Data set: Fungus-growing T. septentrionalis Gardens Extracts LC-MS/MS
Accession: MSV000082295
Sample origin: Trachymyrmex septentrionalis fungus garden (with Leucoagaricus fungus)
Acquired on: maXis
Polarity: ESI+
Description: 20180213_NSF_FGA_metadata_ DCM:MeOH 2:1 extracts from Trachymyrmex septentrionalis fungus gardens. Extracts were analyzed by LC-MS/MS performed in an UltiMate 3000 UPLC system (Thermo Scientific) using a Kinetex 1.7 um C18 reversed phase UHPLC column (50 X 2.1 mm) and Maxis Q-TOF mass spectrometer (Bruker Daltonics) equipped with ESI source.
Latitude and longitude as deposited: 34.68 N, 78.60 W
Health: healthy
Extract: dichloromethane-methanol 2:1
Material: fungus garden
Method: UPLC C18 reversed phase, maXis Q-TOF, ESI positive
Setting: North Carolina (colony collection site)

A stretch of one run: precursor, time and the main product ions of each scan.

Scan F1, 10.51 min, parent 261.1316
{149.1049, 0.16}
{163.1119, 0.06}
{175.1267, 0.08}
{203.1608, 0.14}
{210.8896, 0.11}
{242.1624, 0.07}
{261.1316, 1.00}

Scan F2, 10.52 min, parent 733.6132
{255.0868, 0.13}
{351.2126, 0.14}
{369.2585, 0.12}
{409.3965, 0.11}
{431.2487, 0.10}
{477.0028, 0.09}
{509.4081, 0.09}
{562.3680, 0.12}
{595.4772, 0.10}
{597.4897, 0.18}
{606.5035, 0.10}
{608.8809, 0.09}
{635.4517, 0.12}
{661.3259, 0.10}
{677.3237, 0.11}
{682.3592, 0.11}
{688.2899, 0.13}
{692.4687, 0.11}
{701.4950, 0.16}
{701.5916, 0.60}
{701.9803, 0.14}
{702.5991, 0.17}
{703.5880, 0.18}
{730.4323, 0.15}
{731.4349, 0.10}
{731.5358, 0.12}
{731.6080, 0.09}
{733.6057, 1.00}

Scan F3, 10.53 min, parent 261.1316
{109.0824, 0.16}
{133.1031, 0.21}
{145.0802, 0.05}
{194.8505, 0.15}
{202.1335, 0.11}
{228.1249, 0.15}
{238.8991, 0.14}
{261.1309, 1.00}

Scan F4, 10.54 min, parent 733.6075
{147.1253, 0.15}
{158.9187, 0.11}
{177.0123, 0.12}
{183.1206, 0.15}
{257.8494, 0.10}
{339.1639, 0.13}
{375.0101, 0.14}
{433.2771, 0.09}
{433.3282, 0.10}
{440.2136, 0.13}
{459.3558, 0.09}
{517.9415, 0.09}
{599.5085, 0.09}
{612.0274, 0.13}
{619.5335, 0.09}
{631.9359, 0.15}
{662.5715, 0.12}
{667.4885, 0.11}
{671.6097, 0.12}
{701.5103, 0.13}
{701.5876, 1.00}
{702.5882, 0.48}
{703.5272, 0.12}
{703.6132, 0.11}
{704.5563, 0.09}
{730.6043, 0.10}
{731.6077, 0.13}
{733.6118, 0.67}

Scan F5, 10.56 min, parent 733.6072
{158.9715, 0.17}
{204.9965, 0.16}
{304.9753, 0.13}
{333.1046, 0.14}
{340.1789, 0.19}
{363.3410, 0.13}
{373.9625, 0.15}
{381.2930, 0.16}
{451.3266, 0.14}
{479.2399, 0.14}
{479.4073, 0.18}
{481.2222, 0.14}
{515.0224, 0.14}
{576.5083, 0.14}
{615.4957, 0.20}
{620.4595, 0.14}
{675.2042, 0.15}
{701.5699, 1.00}
{702.5613, 0.53}
{703.5951, 0.19}
{713.0553, 0.23}
{717.5719, 0.33}
{728.4937, 0.15}
{730.3901, 0.13}
{730.5753, 0.16}
{731.2067, 0.13}
{731.5523, 0.29}
{731.7170, 0.12}

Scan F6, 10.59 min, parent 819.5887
{251.0069, 0.27}
{302.0276, 0.29}
{431.1005, 0.36}
{479.3243, 0.27}
{521.1562, 0.43}
{536.2397, 0.26}
{539.3848, 0.37}
{648.8785, 0.29}
{650.4705, 0.23}
{655.1980, 0.29}
{685.4548, 0.45}
{685.5671, 0.23}
{686.4286, 0.29}
{691.4286, 0.23}
{704.4960, 0.32}
{705.4550, 0.28}
{707.4670, 0.28}
{707.5359, 0.24}
{729.5187, 0.41}
{749.5878, 0.36}
{750.6676, 0.23}
{751.5956, 0.28}
{759.5389, 0.36}
{764.5654, 0.35}
{815.5508, 0.35}
{817.1697, 0.33}
{817.5886, 1.00}
{817.7375, 0.25}

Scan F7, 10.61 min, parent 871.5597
{158.9599, 0.08}
{190.9015, 0.23}
{191.9117, 0.08}
{209.0552, 0.11}
{217.0935, 0.13}
{244.0116, 0.08}
{274.1450, 0.12}
{323.1079, 0.10}
{477.6985, 0.08}
{488.2600, 0.08}
{533.2663, 0.24}
{534.2267, 0.11}
{542.3298, 0.09}
{592.0469, 0.09}
{592.2702, 0.28}
{593.2025, 0.30}
{593.2759, 1.00}
{594.2817, 0.31}
{595.2906, 0.15}
{654.4267, 0.08}
{703.5778, 0.11}
{753.4801, 0.08}
{782.8385, 0.10}
{827.6115, 0.09}
{831.1030, 0.08}
{832.6173, 0.09}
{867.5795, 0.09}
{871.5578, 0.29}

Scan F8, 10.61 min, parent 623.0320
{162.9655, 0.09}
{247.9413, 0.09}
{250.9241, 0.10}
{289.9403, 0.18}
{290.9302, 0.18}
{311.9518, 0.10}
{329.9511, 0.10}
{331.9477, 0.15}
{331.9915, 0.11}
{349.9562, 0.10}
{351.9586, 0.12}
{352.9388, 0.09}
{371.9835, 0.11}
{373.9755, 0.19}
{393.9687, 0.26}
{413.9704, 0.09}
{455.9872, 0.16}
{475.9962, 0.25}
{477.9859, 0.26}
{478.9888, 0.10}
{540.0073, 0.84}
{541.0007, 0.11}
{541.0157, 0.11}
{557.9986, 0.28}
{621.3706, 0.09}
{621.4246, 0.11}
{621.5161, 0.11}
{623.0297, 1.00}

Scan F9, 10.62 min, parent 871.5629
{115.9631, 0.07}
{120.9667, 0.05}
{276.2280, 0.08}
{437.3094, 0.04}
{459.2274, 0.06}
{478.2997, 0.04}
{520.2411, 0.06}
{533.2617, 0.13}
{534.2352, 0.13}
{536.2661, 0.05}
{592.2718, 0.29}
{593.0256, 0.05}
{593.2736, 1.00}
{594.0592, 0.05}
{594.2536, 0.19}
{594.2822, 0.25}
{595.2800, 0.09}
{652.5134, 0.06}
{702.5209, 0.04}
{733.5195, 0.05}
{743.4526, 0.04}
{756.4772, 0.06}
{802.6258, 0.05}
{826.7011, 0.06}
{849.6078, 0.05}
{851.0544, 0.06}
{869.5795, 0.05}
{871.5535, 0.27}

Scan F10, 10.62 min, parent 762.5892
{101.0642, 0.15}
{173.0886, 0.14}
{182.9009, 0.11}
{242.1116, 0.19}
{252.1100, 0.13}
{262.1343, 0.12}
{285.0643, 0.20}
{307.1367, 0.13}
{333.1265, 0.13}
{392.2910, 0.15}
{439.2237, 0.10}
{492.2836, 0.14}
{492.3213, 0.14}
{495.3534, 0.13}
{496.3310, 0.10}
{521.3212, 0.10}
{565.8600, 0.10}
{604.4244, 0.20}
{606.4304, 0.11}
{606.4666, 0.23}
{607.4583, 0.14}
{650.4481, 0.27}
{680.3441, 0.12}
{694.6072, 0.11}
{695.5983, 0.14}
{759.4617, 0.16}
{759.5641, 0.13}
{762.5819, 1.00}

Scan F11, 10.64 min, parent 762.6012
{220.1180, 0.10}
{269.2269, 0.17}
{278.1434, 0.10}
{312.1321, 0.12}
{334.2018, 0.13}
{341.2509, 0.11}
{352.1078, 0.14}
{416.8961, 0.09}
{446.2812, 0.10}
{448.3446, 0.09}
{492.3440, 0.13}
{494.3427, 0.13}
{521.3133, 0.12}
{574.5353, 0.11}
{605.4934, 0.10}
{606.4114, 0.11}
{616.3119, 0.11}
{621.7357, 0.10}
{650.4810, 0.12}
{659.0618, 0.11}
{691.6010, 0.18}
{694.5696, 0.27}
{695.5855, 0.28}
{758.5530, 0.13}
{759.5249, 0.14}
{759.6062, 0.18}
{760.6046, 0.12}
{762.5980, 1.00}

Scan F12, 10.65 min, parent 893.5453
{149.1321, 0.13}
{209.0812, 0.14}
{307.0203, 0.11}
{322.1603, 0.11}
{476.0691, 0.15}
{515.2266, 0.10}
{539.2366, 1.00}
{539.3540, 0.21}
{540.2466, 0.33}
{540.3968, 0.12}
{540.6225, 0.18}
{571.2448, 0.10}
{574.4149, 0.12}
{583.2924, 0.14}
{584.2236, 0.14}
{613.1788, 0.11}
{615.1880, 0.12}
{615.2690, 0.31}
{617.2466, 0.16}
{727.6632, 0.10}
{818.1160, 0.12}
{827.2666, 0.16}
{835.6736, 0.10}
{845.5576, 0.21}
{846.5447, 0.13}
{849.0388, 0.11}
{850.4415, 0.19}
{853.6228, 0.12}

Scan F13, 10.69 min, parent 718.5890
{124.9372, 0.05}
{142.9469, 0.11}
{321.2122, 0.05}
{352.2443, 0.05}
{400.2816, 0.04}
{411.3708, 0.04}
{433.3296, 0.03}
{437.2107, 0.09}
{457.2355, 0.05}
{459.2878, 0.03}
{461.1898, 0.09}
{461.2391, 0.03}
{462.2074, 0.04}
{599.5236, 0.03}
{606.4202, 0.05}
{619.4949, 0.05}
{622.5119, 0.05}
{639.9987, 0.03}
{641.5020, 0.05}
{647.5939, 0.04}
{649.3417, 0.06}
{653.2614, 0.04}
{654.8487, 0.04}
{681.4902, 0.04}
{698.5835, 0.04}
{715.6085, 0.04}
{716.5347, 0.04}
{718.5966, 1.00}

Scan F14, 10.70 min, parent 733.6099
{115.9685, 0.09}
{133.9745, 0.10}
{161.1354, 0.10}
{175.1636, 0.15}
{217.1027, 0.11}
{226.9456, 0.12}
{228.0391, 0.08}
{295.2117, 0.10}
{325.2565, 0.08}
{339.1523, 0.08}
{479.2300, 0.11}
{519.0550, 0.09}
{598.2035, 0.11}
{621.4614, 0.10}
{671.5020, 0.12}
{687.1114, 0.09}
{701.5639, 1.00}
{702.5748, 0.78}
{702.6567, 0.25}
{703.5219, 0.16}
{703.5689, 0.19}
{715.5499, 0.09}
{716.6224, 0.10}
{730.4629, 0.10}
{730.8026, 0.11}
{731.4892, 0.09}
{731.5459, 0.10}
{733.6063, 0.67}

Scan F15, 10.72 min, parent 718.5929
{156.9817, 0.12}
{190.0311, 0.08}
{269.1253, 0.08}
{291.1689, 0.06}
{295.1927, 0.10}
{345.0032, 0.08}
{352.2716, 0.06}
{363.0756, 0.09}
{441.0385, 0.08}
{461.1612, 0.12}
{461.1951, 0.18}
{463.3744, 0.06}
{477.4279, 0.07}
{497.0247, 0.06}
{513.4673, 0.15}
{547.3395, 0.07}
{557.1086, 0.09}
{561.4571, 0.08}
{563.4059, 0.08}
{566.9070, 0.06}
{633.9778, 0.08}
{654.3789, 0.06}
{660.5045, 0.06}
{701.5379, 0.13}
{702.5999, 0.09}
{716.4337, 0.16}
{716.5081, 0.09}
{718.6030, 1.00}

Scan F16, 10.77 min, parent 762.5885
{164.0129, 0.10}
{184.0753, 0.08}
{192.0058, 0.07}
{216.1339, 0.09}
{227.1157, 0.06}
{260.1207, 0.13}
{278.1385, 0.07}
{300.2243, 0.06}
{306.1475, 0.09}
{307.1375, 0.06}
{313.1949, 0.07}
{362.1921, 0.09}
{408.2305, 0.09}
{418.2434, 0.07}
{426.2116, 0.08}
{492.3603, 0.07}
{538.3331, 0.18}
{539.3486, 0.08}
{606.4555, 0.08}
{607.4747, 0.10}
{650.4620, 0.50}
{651.4577, 0.12}
{677.2917, 0.07}
{690.6581, 0.08}
{691.6349, 0.11}
{759.5950, 0.07}
{760.6068, 0.07}
{762.5870, 1.00}

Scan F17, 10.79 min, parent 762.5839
{101.0699, 0.05}
{242.1161, 0.05}
{245.1125, 0.04}
{262.1449, 0.08}
{278.1454, 0.06}
{280.1668, 0.09}
{306.1364, 0.10}
{362.1972, 0.08}
{364.2179, 0.07}
{409.2127, 0.07}
{426.2139, 0.05}
{426.3186, 0.05}
{436.2583, 0.07}
{492.3384, 0.11}
{494.3505, 0.06}
{520.3123, 0.05}
{538.3373, 0.12}
{550.4315, 0.05}
{604.4585, 0.05}
{605.4692, 0.07}
{606.4726, 0.13}
{650.4545, 0.23}
{650.5053, 0.05}
{651.4672, 0.13}
{660.5283, 0.07}
{728.5710, 0.05}
{759.5071, 0.05}
{762.5899, 1.00}

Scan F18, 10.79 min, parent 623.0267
{183.9619, 0.14}
{205.9846, 0.11}
{249.9023, 0.14}
{267.9330, 0.14}
{287.9585, 0.11}
{289.9315, 0.11}
{290.9242, 0.15}
{291.9156, 0.11}
{316.3190, 0.13}
{327.9607, 0.11}
{331.9510, 0.17}
{393.9323, 0.11}
{393.9684, 0.34}
{415.9728, 0.40}
{433.9885, 0.18}
{455.9874, 0.26}
{456.1025, 0.13}
{476.0024, 0.18}
{477.0126, 0.12}
{477.9861, 0.32}
{539.9379, 0.13}
{540.0143, 1.00}
{540.9927, 0.19}
{558.0244, 0.21}
{558.0550, 0.22}
{575.0359, 0.12}
{619.3926, 0.11}
{621.4286, 0.12}

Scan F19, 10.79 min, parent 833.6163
{138.0760, 0.33}
{167.0559, 0.52}
{217.2308, 0.28}
{227.0554, 0.29}
{239.0907, 0.33}
{265.0469, 0.38}
{267.0788, 0.60}
{268.0865, 0.28}
{285.0649, 0.38}
{299.0571, 0.55}
{299.0945, 0.45}
{307.0875, 0.34}
{355.0797, 0.96}
{359.0312, 0.42}
{360.0288, 0.51}
{415.0574, 0.30}
{417.0279, 0.30}
{512.9919, 0.29}
{621.4579, 0.36}
{662.4547, 0.33}
{721.5121, 0.30}
{729.0912, 0.35}
{765.5714, 0.34}
{771.5678, 0.34}
{773.5791, 0.34}
{830.5841, 0.38}
{831.5084, 0.62}
{831.5901, 1.00}

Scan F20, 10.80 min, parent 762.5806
{128.0410, 0.07}
{164.0050, 0.07}
{173.0760, 0.07}
{184.0723, 0.13}
{217.1889, 0.07}
{243.1248, 0.08}
{260.1367, 0.09}
{293.2448, 0.07}
{352.2530, 0.12}
{362.1967, 0.11}
{372.1754, 0.07}
{380.2127, 0.12}
{390.1792, 0.07}
{408.2537, 0.07}
{474.3369, 0.08}
{492.3465, 0.08}
{494.3381, 0.08}
{531.3845, 0.07}
{538.3257, 0.19}
{596.9882, 0.07}
{605.4426, 0.08}
{606.4728, 0.08}
{633.0482, 0.09}
{633.9152, 0.08}
{650.4402, 0.21}
{650.4861, 0.21}
{760.5520, 0.08}
{762.5804, 1.00}

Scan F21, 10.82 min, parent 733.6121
{156.9950, 0.12}
{226.9377, 0.16}
{238.0593, 0.11}
{245.2358, 0.11}
{252.9698, 0.13}
{286.9933, 0.13}
{295.2297, 0.13}
{327.9758, 0.11}
{446.4178, 0.11}
{447.3142, 0.18}
{449.2055, 0.11}
{517.3779, 0.14}
{575.5507, 0.13}
{622.0302, 0.18}
{661.6062, 0.14}
{664.5024, 0.13}
{676.5110, 0.14}
{676.5615, 0.19}
{696.5164, 0.14}
{701.5779, 0.75}
{701.8099, 0.11}
{702.5882, 0.55}
{703.0792, 0.16}
{703.5853, 0.16}
{703.6437, 0.11}
{729.7140, 0.16}
{731.5453, 0.16}
{733.6169, 1.00}

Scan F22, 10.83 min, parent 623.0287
{159.0831, 0.10}
{167.0061, 0.10}
{172.9850, 0.12}
{229.9768, 0.10}
{245.9465, 0.10}
{291.9224, 0.11}
{292.9338, 0.10}
{325.2632, 0.11}
{330.9503, 0.10}
{333.9496, 0.11}
{349.9611, 0.12}
{371.9789, 0.14}
{393.9309, 0.11}
{393.9625, 0.32}
{413.9787, 0.26}
{455.9768, 0.25}
{457.9699, 0.10}
{475.9793, 0.15}
{477.9233, 0.10}
{477.9959, 0.54}
{478.9587, 0.16}
{540.0101, 1.00}
{542.0327, 0.10}
{558.0098, 0.29}
{558.0301, 0.32}
{559.0143, 0.13}
{602.0317, 0.11}
{623.0253, 0.73}

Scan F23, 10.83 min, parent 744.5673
{142.9420, 0.11}
{181.9357, 0.09}
{184.0712, 0.11}
{194.9905, 0.09}
{210.0473, 0.10}
{254.8997, 0.11}
{293.2052, 0.11}
{325.3008, 0.10}
{337.2378, 0.09}
{396.9624, 0.09}
{401.2914, 0.12}
{426.3431, 0.10}
{506.9753, 0.10}
{507.2777, 0.12}
{513.1353, 0.11}
{547.3350, 0.09}
{578.5273, 0.11}
{673.5184, 0.09}
{676.5656, 1.00}
{677.5672, 0.40}
{678.5541, 0.16}
{678.6241, 0.10}
{687.0063, 0.10}
{698.5549, 0.19}
{699.5560, 0.10}
{703.0243, 0.12}
{741.1131, 0.13}
{741.4141, 0.09}

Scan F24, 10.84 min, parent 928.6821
{186.9044, 0.10}
{245.1770, 0.12}
{288.1488, 0.10}
{312.9998, 0.19}
{363.1627, 0.10}
{370.9753, 0.12}
{528.9857, 0.12}
{541.2064, 0.10}
{610.4673, 0.12}
{614.8025, 0.09}
{621.2114, 0.11}
{640.4482, 0.09}
{701.0624, 0.12}
{756.5486, 0.12}
{763.4910, 0.12}
{790.6342, 0.12}
{818.5818, 0.11}
{866.5405, 0.09}
{867.6721, 0.12}
{868.5620, 0.13}
{868.6094, 0.14}
{868.6879, 0.15}
{871.5574, 0.11}
{925.5339, 0.15}
{926.3197, 0.09}
{926.5363, 0.18}
{926.6946, 0.21}
{928.6813, 1.00}

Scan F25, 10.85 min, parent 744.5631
{124.9206, 0.16}
{185.1224, 0.23}
{195.0073, 0.31}
{215.1823, 0.13}
{219.1675, 0.21}
{264.2395, 0.13}
{312.9641, 0.19}
{335.1919, 0.14}
{374.9534, 0.19}
{419.0758, 0.16}
{568.2569, 0.14}
{573.4291, 0.13}
{579.1863, 0.13}
{579.2855, 0.17}
{612.9731, 0.12}
{631.3753, 0.14}
{674.1316, 0.13}
{675.2588, 0.12}
{676.5571, 1.00}
{676.6193, 0.79}
{677.5081, 0.22}
{677.5635, 0.34}
{677.6122, 0.30}
{678.6351, 0.23}
{694.2950, 0.12}
{700.5242, 0.12}
{741.4851, 0.21}
{741.7336, 0.26}

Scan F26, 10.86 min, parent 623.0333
{99.9931, 0.14}
{186.9675, 0.23}
{254.9328, 0.16}
{269.9348, 0.17}
{270.9970, 0.13}
{287.9666, 0.35}
{290.0086, 0.15}
{311.9553, 0.14}
{329.9392, 0.16}
{329.9732, 0.18}
{331.9639, 0.25}
{332.9256, 0.18}
{352.9572, 0.26}
{393.9547, 0.45}
{396.0060, 0.19}
{413.9545, 0.19}
{415.9718, 0.14}
{416.9667, 0.14}
{455.9784, 0.18}
{475.9597, 0.39}
{476.0052, 0.30}
{477.9887, 0.64}
{539.9104, 0.14}
{540.0010, 1.00}
{540.0504, 0.37}
{557.9999, 0.41}
{620.3450, 0.39}
{621.3990, 0.18}

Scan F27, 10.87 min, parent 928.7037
{203.1557, 1.00}
{216.9344, 0.71}
{316.1801, 0.43}
{362.1409, 0.49}
{362.1814, 0.70}
{413.2561, 0.73}
{473.2410, 0.62}
{517.3230, 0.98}
{542.1918, 0.39}
{555.2968, 0.45}
{622.0775, 0.57}
{658.3160, 0.42}
{685.3538, 0.56}
{695.4072, 0.45}
{702.6238, 0.58}
{735.4915, 0.53}
{754.5186, 0.77}
{791.5262, 0.50}
{816.5306, 0.39}
{819.5123, 0.42}
{866.6375, 0.83}
{868.6658, 0.86}
{869.7593, 0.44}
{870.5583, 0.45}
{871.0549, 0.43}
{910.6273, 0.94}
{925.5694, 0.64}
{926.6405, 0.57}

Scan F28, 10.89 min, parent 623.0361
{125.9966, 0.23}
{156.9756, 0.14}
{165.9326, 0.13}
{167.9973, 0.13}
{180.9832, 0.15}
{229.9120, 0.15}
{248.9216, 0.15}
{269.8970, 0.13}
{288.9403, 0.16}
{288.9690, 0.14}
{308.9912, 0.14}
{331.8912, 0.14}
{331.9554, 0.16}
{373.9738, 0.15}
{393.9693, 0.45}
{413.9644, 0.27}
{455.9805, 0.18}
{475.9927, 0.20}
{476.0266, 0.14}
{477.9736, 0.43}
{538.0218, 0.18}
{539.9073, 0.21}
{539.9935, 0.78}
{541.0061, 0.32}
{558.0331, 0.26}
{620.4150, 0.14}
{620.6019, 0.14}
{623.0379, 1.00}

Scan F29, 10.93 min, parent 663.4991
{119.9561, 0.09}
{136.0587, 0.13}
{144.0909, 0.09}
{189.1595, 0.13}
{191.1842, 0.06}
{225.1113, 1.00}
{227.1240, 0.09}
{245.0295, 0.11}
{257.1339, 0.10}
{277.0623, 0.09}
{281.2043, 0.07}
{311.2635, 0.09}
{381.0388, 0.08}
{423.2545, 0.08}
{435.9615, 0.09}
{440.2841, 0.11}
{465.2744, 0.08}
{469.2198, 0.08}
{470.9218, 0.08}
{477.3032, 0.07}
{488.3775, 0.07}
{533.2711, 0.07}
{546.2338, 0.08}
{603.4971, 0.07}
{605.3480, 0.07}
{617.0223, 0.09}
{617.0688, 0.07}
{659.5461, 0.07}

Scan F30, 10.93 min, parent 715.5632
{142.9434, 0.09}
{158.9687, 0.08}
{293.2083, 0.76}
{294.1481, 0.09}
{294.2204, 0.08}
{295.1971, 0.10}
{323.2416, 0.07}
{338.2633, 0.08}
{355.0609, 0.07}
{376.3184, 0.07}
{388.8825, 0.07}
{411.1924, 0.07}
{423.3460, 0.06}
{436.0042, 0.13}
{437.2012, 0.13}
{459.1940, 0.14}
{461.1983, 0.18}
{537.4141, 0.07}
{631.0010, 0.08}
{646.9467, 0.07}
{647.5673, 0.08}
{651.0715, 0.08}
{687.5274, 0.07}
{687.5877, 0.07}
{711.7924, 0.15}
{713.6531, 0.08}
{713.7100, 0.07}
{715.5542, 1.00}
